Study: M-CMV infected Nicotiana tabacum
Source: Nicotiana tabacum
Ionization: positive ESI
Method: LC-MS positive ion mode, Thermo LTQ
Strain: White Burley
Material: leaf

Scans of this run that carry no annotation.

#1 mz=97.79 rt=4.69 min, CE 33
54.76 24
68.89 51
94.99 9
97.94 999

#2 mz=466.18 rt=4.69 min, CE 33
136.95 110
222.95 47
240.97 140
258.85 657
269.06 78
277.14 75
287.17 45
294.95 999

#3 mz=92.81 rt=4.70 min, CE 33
60.88 24
63.87 10
65.04 7
74.91 6
92.94 999

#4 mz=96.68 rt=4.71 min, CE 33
69.02 9
97.00 999

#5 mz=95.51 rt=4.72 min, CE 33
94.91 585
95.84 999

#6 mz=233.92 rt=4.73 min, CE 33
217.04 999

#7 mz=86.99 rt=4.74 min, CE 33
68.97 10
86.86 999

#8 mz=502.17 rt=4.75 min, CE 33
203.31 48
229.37 66
243.27 40
259.36 56
269.23 318
287.21 999
305.33 159
431.45 45
449.36 123
466.26 48
467.03 86
469.33 43
483.71 57
484.48 69

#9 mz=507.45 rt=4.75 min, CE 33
203.16 171
309.32 75
327.28 999
328.29 180
329.33 317
330.36 52
460.46 253
461.58 183
489.57 164
490.59 58

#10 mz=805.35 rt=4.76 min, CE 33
611.37 754
643.35 972
773.35 999

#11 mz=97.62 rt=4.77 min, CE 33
54.86 25
68.91 23
97.92 999

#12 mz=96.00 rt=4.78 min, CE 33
94.94 403
95.84 999

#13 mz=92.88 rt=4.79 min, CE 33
60.93 13
74.96 13
92.94 999

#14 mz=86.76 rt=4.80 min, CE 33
68.92 5
86.87 999

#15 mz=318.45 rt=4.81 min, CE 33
256.22 999
257.30 169
300.45 106

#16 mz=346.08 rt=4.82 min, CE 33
154.95 54
172.99 192
195.24 158
212.95 999
275.29 559
293.17 654
311.03 359

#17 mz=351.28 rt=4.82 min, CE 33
195.02 40
235.14 373
253.20 102
281.25 450
282.34 70
315.16 104
333.37 999
334.45 202

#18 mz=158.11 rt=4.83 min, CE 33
101.87 720
115.92 42
158.15 999

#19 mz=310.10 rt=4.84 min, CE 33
163.01 141
292.93 999

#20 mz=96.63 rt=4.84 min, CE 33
95.90 999
97.00 643

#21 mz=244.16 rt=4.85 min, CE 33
226.24 999

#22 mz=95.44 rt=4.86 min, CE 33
94.03 33
94.92 999

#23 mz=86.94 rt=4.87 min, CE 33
68.95 12
86.90 999

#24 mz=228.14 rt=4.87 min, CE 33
109.07 40
151.14 42
175.13 583
193.05 999
210.30 493
211.13 646

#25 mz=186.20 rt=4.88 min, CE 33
56.87 636
70.99 999
84.95 706
99.03 66
109.90 114
112.89 44
139.00 64
153.01 57
153.89 75
157.00 55
167.16 241
168.21 197
169.10 281

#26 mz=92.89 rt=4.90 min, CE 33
60.96 48
92.94 999

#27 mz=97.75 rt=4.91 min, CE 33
54.99 27
68.99 49
97.98 999

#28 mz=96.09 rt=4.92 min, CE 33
67.09 1
76.95 1
78.99 1
95.79 999

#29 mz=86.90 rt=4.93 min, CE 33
68.94 9
86.81 999

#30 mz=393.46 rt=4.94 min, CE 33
361.40 999
362.46 198
